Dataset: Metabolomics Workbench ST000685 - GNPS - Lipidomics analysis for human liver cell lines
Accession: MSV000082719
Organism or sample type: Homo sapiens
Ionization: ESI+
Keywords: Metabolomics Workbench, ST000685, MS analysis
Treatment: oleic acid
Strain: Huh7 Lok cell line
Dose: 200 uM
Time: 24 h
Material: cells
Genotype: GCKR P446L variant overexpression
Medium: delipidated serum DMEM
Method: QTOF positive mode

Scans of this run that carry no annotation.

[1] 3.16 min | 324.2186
strong (>30%): 279.158 149.021
medium (5-30%): 288.272 262.982 242.236 205.083

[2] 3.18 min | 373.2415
strong (>30%): 373.241 271.264
medium (5-30%): 313.272 287.978 271.936
weak (<5%): 313.309 129.056 57.071

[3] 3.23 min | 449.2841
strong (>30%): 449.282 367.282
medium (5-30%): 431.353 407.264 389.262 315.225 104.992
weak (<5%): 59.066

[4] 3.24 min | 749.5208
strong (>30%): 749.522 689.501 465.250
medium (5-30%): 615.461
weak (<5%): 633.474 629.469 437.256 405.227 391.213 367.276

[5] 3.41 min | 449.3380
strong (>30%): 449.338 59.062
weak (<5%): 431.385 411.256 389.260 389.234 367.283

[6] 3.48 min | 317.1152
strong (>30%): 317.115 256.964
medium (5-30%): 274.975 163.113 98.976
weak (<5%): 275.007 233.964 214.951 196.917 172.943

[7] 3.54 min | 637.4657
strong (>30%): 637.467 581.240
medium (5-30%): 628.952 581.274 525.180 469.116 393.086 337.024
weak (<5%): 629.454 502.819

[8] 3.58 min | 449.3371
strong (>30%): 449.340 59.062

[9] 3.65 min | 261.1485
strong (>30%): 98.974
medium (5-30%): 201.065 201.023 160.034 159.997 159.030 158.993 141.004 140.003 99.977

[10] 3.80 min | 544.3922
strong (>30%): 544.386
medium (5-30%): 526.844 397.294 88.112
weak (<5%): 509.336 484.867 484.294 309.276 299.151 154.121

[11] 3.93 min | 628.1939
strong (>30%): 628.194 371.100 355.069
medium (5-30%): 445.119 429.088 341.017 297.081 281.050 266.998 223.062

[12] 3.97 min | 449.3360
strong (>30%): 449.342 59.062

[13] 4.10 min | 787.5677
strong (>30%): 787.573 397.291
medium (5-30%): 415.303 285.166 184.072
weak (<5%): 396.292 173.040

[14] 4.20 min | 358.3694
strong (>30%): 358.367 298.309
medium (5-30%): 341.093 340.360 256.964
weak (<5%): 316.920 274.977 98.975 70.066 57.075

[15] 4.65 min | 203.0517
strong (>30%): 203.052
medium (5-30%): 169.055 143.054 102.092 101.011 101.007 82.999
weak (<5%): 97.062

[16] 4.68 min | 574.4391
strong (>30%): 574.438 102.127
medium (5-30%): 411.310 361.187 284.334 279.160
weak (<5%): 494.766 427.299 149.021 60.089

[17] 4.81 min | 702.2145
strong (>30%): 702.213 445.118 429.088 371.101 355.070 284.330
medium (5-30%): 341.016 281.050 223.063 184.072

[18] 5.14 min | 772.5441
strong (>30%): 772.546
medium (5-30%): 713.471 589.479
weak (<5%): 754.542 714.499 685.411 587.502 382.441 313.275 184.072

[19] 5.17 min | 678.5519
strong (>30%): 678.552 184.072
medium (5-30%): 186.077 185.075
weak (<5%): 187.080 124.999

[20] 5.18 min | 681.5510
strong (>30%): 681.551 622.478
medium (5-30%): 498.485
weak (<5%): 679.370 621.393 492.483 474.467 468.474

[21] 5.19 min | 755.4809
strong (>30%): 755.485 697.524 638.450
medium (5-30%): 696.466 572.482 514.459
weak (<5%): 695.367 695.298 550.490 146.980

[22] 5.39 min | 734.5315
strong (>30%): 734.532 549.486
medium (5-30%): 640.469 516.475 339.290 184.072
weak (<5%): 699.533 675.457 551.461 311.259

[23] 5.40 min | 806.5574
strong (>30%): 806.556
medium (5-30%): 184.072
weak (<5%): 747.502 648.424 647.449 623.493 621.485 619.419 599.497 207.997

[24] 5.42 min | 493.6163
strong (>30%): 476.302 475.426 364.169 265.282
medium (5-30%): 420.235 364.193 308.115 210.194 102.127 84.082

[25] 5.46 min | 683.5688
strong (>30%): 683.568 624.491
medium (5-30%): 500.500 494.490

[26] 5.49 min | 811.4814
strong (>30%): 626.522
medium (5-30%): 726.504 625.519 339.289
weak (<5%): 667.431 340.293

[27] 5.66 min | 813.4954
strong (>30%): 813.492 628.537
medium (5-30%): 755.532 753.529 627.530 626.523 184.072
weak (<5%): 730.530 694.454 457.200

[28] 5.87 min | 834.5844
strong (>30%): 834.583
medium (5-30%): 676.451 649.516 563.357 184.073
weak (<5%): 752.518 692.445 675.477 675.447 647.450

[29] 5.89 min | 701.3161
strong (>30%): 560.472 184.072
medium (5-30%): 683.568 603.528 521.509 520.519

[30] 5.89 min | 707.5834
strong (>30%): 707.584 184.073
medium (5-30%): 187.079 186.077 185.077
weak (<5%): 705.310 689.575 125.001
